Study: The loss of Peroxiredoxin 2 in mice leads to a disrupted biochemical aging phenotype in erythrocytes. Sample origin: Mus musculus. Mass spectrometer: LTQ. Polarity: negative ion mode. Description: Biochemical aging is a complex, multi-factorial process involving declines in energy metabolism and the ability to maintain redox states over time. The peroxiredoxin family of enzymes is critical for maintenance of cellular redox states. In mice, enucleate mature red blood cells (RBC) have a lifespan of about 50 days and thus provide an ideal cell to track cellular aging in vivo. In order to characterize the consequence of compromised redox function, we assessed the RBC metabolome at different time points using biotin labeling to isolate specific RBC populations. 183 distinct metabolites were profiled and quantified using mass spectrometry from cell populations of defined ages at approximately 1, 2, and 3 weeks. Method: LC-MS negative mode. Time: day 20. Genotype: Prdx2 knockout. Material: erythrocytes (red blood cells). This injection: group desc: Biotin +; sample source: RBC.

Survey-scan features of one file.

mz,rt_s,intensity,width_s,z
191.3,325,1.0e4,12,-
496.2,325,9.8e3,4,-
684.7,325,6.7e3,3,-
618.5,325,6.4e3,2,-
498.4,325,5.2e3,3,-
539.3,325,4.9e3,4,-
220.3,325,4.4e3,8,-
627.3,325,4.4e3,2,-
264.2,325,3.9e3,3,-
641.4,325,3.6e3,4,-
342.5,325,1.5e4,8,-
513.3,325,1.3e4,2,-
636.7,325,1.2e4,3,-
369.1,325,1.1e4,7,-
514.3,325,1.1e4,3,-
365.3,325,8.9e3,4,-
652.7,325,7.4e3,5,-
709.4,325,6.2e3,3,-
721.7,325,5.1e3,3,-
863.0,325,4.1e3,4,-
537.6,325,4.1e3,5,-
563.4,325,3.8e3,3,-
605.3,325,3.6e3,3,-
169.2,325,1.3e4,6,-
442.9,325,8.1e3,3,-
421.1,325,7.3e3,5,-
416.7,325,7.1e3,4,-
607.8,325,7.0e3,4,-
856.6,325,6.3e3,3,-
738.4,325,6.2e3,7,-
463.4,325,5.5e3,6,-
549.1,325,4.9e3,6,-
156.2,325,3.2e3,5,-
500.3,326,1.2e4,4,-
420.4,326,1.0e4,11,-
358.5,326,9.3e3,3,-
845.1,326,8.1e3,6,-
830.4,326,8.0e3,3,-
632.4,326,7.1e3,6,-
594.5,326,6.7e3,15,-
194.3,326,6.6e3,7,-
887.3,326,6.4e3,5,-
422.9,326,6.2e3,5,-
557.5,326,5.9e3,8,-
708.1,326,5.0e3,3,-
775.8,326,4.8e3,5,-
479.4,326,4.3e3,3,-
234.3,326,3.8e3,3,-
440.4,326,1.2e4,4,-
736.4,326,1.1e4,7,-
694.3,326,1.1e4,3,-
492.4,326,7.5e3,8,-
412.4,326,6.4e3,3,-
683.9,326,4.9e3,2,-
625.6,326,4.4e3,4,-
337.3,326,1.1e4,4,-
506.1,326,1.1e4,3,-
570.3,326,1.0e4,2,-
177.2,326,8.7e3,14,-
692.3,326,8.3e3,4,-
428.2,326,6.2e3,6,-
720.8,326,5.2e3,3,-
701.3,326,5.1e3,4,-
202.3,326,4.6e3,6,-
824.5,326,4.5e3,3,-
532.5,327,1.4e4,2,-
434.3,327,8.7e3,3,-
593.4,327,8.7e3,5,-
571.3,327,6.2e3,6,-
428.6,327,6.0e3,3,-
722.6,327,5.7e3,4,-
882.3,327,4.4e3,3,-
908.2,327,8.7e3,3,1
661.5,327,7.0e3,2,-
425.6,327,6.5e3,6,-
555.3,327,4.4e3,6,-
648.1,328,1.5e4,3,-
664.1,328,1.2e4,6,-
665.6,328,1.1e4,7,-
367.4,328,1.0e4,3,-
413.6,328,9.6e3,3,-
465.3,328,9.5e3,3,-
338.5,328,9.5e3,2,-
442.5,328,8.8e3,3,-
501.0,328,6.4e3,4,-
626.4,328,5.7e3,6,-
462.6,328,5.4e3,4,-
733.6,328,4.9e3,3,-
547.4,328,4.8e3,5,-
705.5,328,3.8e3,4,-
397.2,328,1.5e4,3,-
719.6,328,1.1e4,9,-
664.8,328,9.8e3,7,-
456.3,328,9.7e3,4,-
441.5,328,9.5e3,5,-
826.4,328,8.0e3,4,-
443.4,328,7.0e3,4,-
681.0,328,6.3e3,3,-
118.1,328,4.9e3,10,-
763.5,328,4.2e3,6,-
